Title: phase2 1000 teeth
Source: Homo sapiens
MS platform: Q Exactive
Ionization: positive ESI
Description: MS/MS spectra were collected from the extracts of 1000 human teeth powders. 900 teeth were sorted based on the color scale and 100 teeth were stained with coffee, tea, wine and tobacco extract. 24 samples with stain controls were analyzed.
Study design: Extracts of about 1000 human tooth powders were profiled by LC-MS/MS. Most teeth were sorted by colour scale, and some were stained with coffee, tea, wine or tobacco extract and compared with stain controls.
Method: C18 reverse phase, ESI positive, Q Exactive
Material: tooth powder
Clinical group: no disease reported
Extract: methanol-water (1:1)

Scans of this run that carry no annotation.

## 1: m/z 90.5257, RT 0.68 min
big peaks: 79.018 / 88.023 | small peaks: 85.041

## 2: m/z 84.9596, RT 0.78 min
big peaks: 84.960 / 85.040 / 85.048 / 85.076 | mid-size peaks: 85.029 / 85.065 / 85.084

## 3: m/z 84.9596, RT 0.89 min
big peaks: 84.960 | mid-size peaks: 85.028 / 85.040 / 85.047 / 85.076 | small peaks: 85.065 / 85.084

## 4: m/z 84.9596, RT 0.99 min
big peaks: 84.960 | mid-size peaks: 85.028 / 85.040 / 85.047 / 85.076 | small peaks: 85.065 / 85.084

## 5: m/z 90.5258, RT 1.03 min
big peaks: 79.018 / 88.023

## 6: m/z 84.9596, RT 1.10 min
big peaks: 84.960 / 85.040 | mid-size peaks: 85.028 / 85.047 / 85.065 / 85.076 | small peaks: 85.084

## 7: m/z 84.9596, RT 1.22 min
big peaks: 84.960 | mid-size peaks: 85.029 / 85.040 / 85.047 / 85.076 | small peaks: 85.065 / 85.084

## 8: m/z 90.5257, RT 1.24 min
big peaks: 79.018 / 88.023 | small peaks: 84.871

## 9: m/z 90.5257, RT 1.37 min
big peaks: 79.018 / 88.023

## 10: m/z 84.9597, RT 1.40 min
big peaks: 84.960 | mid-size peaks: 85.028 / 85.040 / 85.047 / 85.065 / 85.076 | small peaks: 85.084

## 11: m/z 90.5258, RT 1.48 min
big peaks: 79.018 / 88.023

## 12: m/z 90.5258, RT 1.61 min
big peaks: 79.018 / 88.023 | small peaks: 86.067

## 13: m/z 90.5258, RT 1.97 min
big peaks: 76.515 / 79.018 / 88.023

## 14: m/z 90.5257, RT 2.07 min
big peaks: 79.018 / 88.023 | small peaks: 77.993

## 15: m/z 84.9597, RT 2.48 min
big peaks: 84.960 / 85.040 / 85.048 / 85.076 | mid-size peaks: 85.029 / 85.065

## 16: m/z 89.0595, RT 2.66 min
big peaks: 87.004 / 89.060

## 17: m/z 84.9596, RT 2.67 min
big peaks: 84.960 / 85.039 / 85.076 | mid-size peaks: 85.028 / 85.047 / 85.084 | small peaks: 85.065

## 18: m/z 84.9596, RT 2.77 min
big peaks: 84.960 / 85.040 / 85.076 | mid-size peaks: 85.048

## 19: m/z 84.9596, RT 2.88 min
big peaks: 84.960 / 85.040 / 85.076 | mid-size peaks: 85.028 / 85.048 / 85.065

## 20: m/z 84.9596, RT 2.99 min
big peaks: 84.960 / 85.040 / 85.076 | mid-size peaks: 85.028 / 85.048 | small peaks: 84.109

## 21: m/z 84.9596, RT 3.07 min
big peaks: 84.960 | small peaks: 82.910

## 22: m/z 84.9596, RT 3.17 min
big peaks: 84.960 / 85.040 / 85.076 | mid-size peaks: 85.028 | small peaks: 85.047 / 85.065

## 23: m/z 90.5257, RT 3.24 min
big peaks: 76.515 / 79.018 / 88.023

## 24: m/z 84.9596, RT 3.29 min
big peaks: 84.960 | small peaks: 76.953

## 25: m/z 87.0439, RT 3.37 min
big peaks: 87.044 | small peaks: 85.077

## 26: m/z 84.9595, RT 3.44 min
big peaks: 84.960 / 85.040 / 85.076 | small peaks: 85.084

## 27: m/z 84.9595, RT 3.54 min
big peaks: 84.960 / 85.040 / 85.076 | small peaks: 84.911 / 85.028

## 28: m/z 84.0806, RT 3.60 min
big peaks: 84.044 / 84.081

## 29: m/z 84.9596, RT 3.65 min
big peaks: 84.960 / 85.040 / 85.076 | mid-size peaks: 85.047 / 85.084 | small peaks: 85.028

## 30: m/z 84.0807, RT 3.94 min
big peaks: 84.044 / 84.081 | mid-size peaks: 84.056

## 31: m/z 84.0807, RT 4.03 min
big peaks: 84.044 / 84.081 | small peaks: 83.138

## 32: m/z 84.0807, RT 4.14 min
big peaks: 84.081 | small peaks: 79.979

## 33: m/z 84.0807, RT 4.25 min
big peaks: 84.044 / 84.081 | mid-size peaks: 84.056

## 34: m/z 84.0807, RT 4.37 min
big peaks: 84.044 / 84.081 | mid-size peaks: 84.055 | small peaks: 84.328

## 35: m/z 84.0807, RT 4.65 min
big peaks: 84.081 | small peaks: 76.611

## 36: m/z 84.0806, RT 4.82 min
big peaks: 84.081 | small peaks: 75.815

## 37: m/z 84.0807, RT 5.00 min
big peaks: 84.044 / 84.081 | mid-size peaks: 84.056 | small peaks: 84.442

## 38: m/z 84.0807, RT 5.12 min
big peaks: 84.081 | small peaks: 76.977

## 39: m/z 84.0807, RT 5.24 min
big peaks: 84.044 / 84.056 / 84.081

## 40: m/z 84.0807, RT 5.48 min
big peaks: 84.081 | small peaks: 78.602

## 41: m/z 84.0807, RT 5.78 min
big peaks: 84.044 / 84.056 / 84.081

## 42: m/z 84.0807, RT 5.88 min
big peaks: 84.081 | mid-size peaks: 80.959

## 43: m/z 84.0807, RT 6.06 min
big peaks: 84.081 | mid-size peaks: 75.617

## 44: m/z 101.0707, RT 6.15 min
big peaks: 101.071 | small peaks: 82.059 / 86.908

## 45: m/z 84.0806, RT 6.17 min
big peaks: 84.081 | small peaks: 79.908

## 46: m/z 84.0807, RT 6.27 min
big peaks: 84.044 / 84.081

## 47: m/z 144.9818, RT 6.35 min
big peaks: 100.112 / 121.966 | mid-size peaks: 103.955 / 144.982 | small peaks: 100.076

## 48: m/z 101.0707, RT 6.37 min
big peaks: 101.071 | small peaks: 82.099

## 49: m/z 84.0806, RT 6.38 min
big peaks: 84.081 | small peaks: 80.034

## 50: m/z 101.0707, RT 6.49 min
big peaks: 101.071 | small peaks: 89.533

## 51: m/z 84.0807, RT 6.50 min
big peaks: 84.044 / 84.081 | mid-size peaks: 84.056

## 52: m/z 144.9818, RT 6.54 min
big peaks: 100.112 / 121.966 | mid-size peaks: 103.955 / 144.982 | small peaks: 100.076

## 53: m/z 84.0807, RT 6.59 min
big peaks: 84.044 / 84.056 / 84.081

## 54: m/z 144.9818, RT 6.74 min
big peaks: 100.112 / 121.966 | mid-size peaks: 103.955 / 144.982

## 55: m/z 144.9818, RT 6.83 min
big peaks: 100.112 / 121.966 | mid-size peaks: 103.955 / 144.982

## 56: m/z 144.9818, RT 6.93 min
big peaks: 100.112 / 121.966 | mid-size peaks: 103.955 / 144.982

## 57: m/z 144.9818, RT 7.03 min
big peaks: 100.112 / 121.966 | mid-size peaks: 103.955 / 144.982 | small peaks: 80.939

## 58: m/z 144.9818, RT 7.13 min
big peaks: 100.112 / 121.966 | mid-size peaks: 103.955 / 144.982

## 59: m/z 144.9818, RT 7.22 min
big peaks: 100.112 / 121.966 | mid-size peaks: 103.955 / 144.982

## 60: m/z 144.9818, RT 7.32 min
big peaks: 100.112 / 121.966 | mid-size peaks: 103.955 / 144.982

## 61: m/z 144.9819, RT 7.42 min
big peaks: 121.966 | mid-size peaks: 100.112 / 103.955 / 144.982

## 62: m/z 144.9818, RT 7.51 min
big peaks: 121.966 | mid-size peaks: 100.112 / 103.955 / 144.982

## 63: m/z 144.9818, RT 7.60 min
big peaks: 121.966 | mid-size peaks: 100.112 / 103.955 / 144.982

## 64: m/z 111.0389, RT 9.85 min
big peaks: 87.004 / 88.004 / 97.009 | mid-size peaks: 77.999 / 79.018 / 99.013 | small peaks: 78.999 / 90.948 / 91.948 / 94.028 / 96.009 / 100.011 / 106.015 / 108.958

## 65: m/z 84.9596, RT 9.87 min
big peaks: 84.960 | mid-size peaks: 85.040 / 85.076 | small peaks: 84.911 / 85.047

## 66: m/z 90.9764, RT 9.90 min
big peaks: 79.018 / 88.023
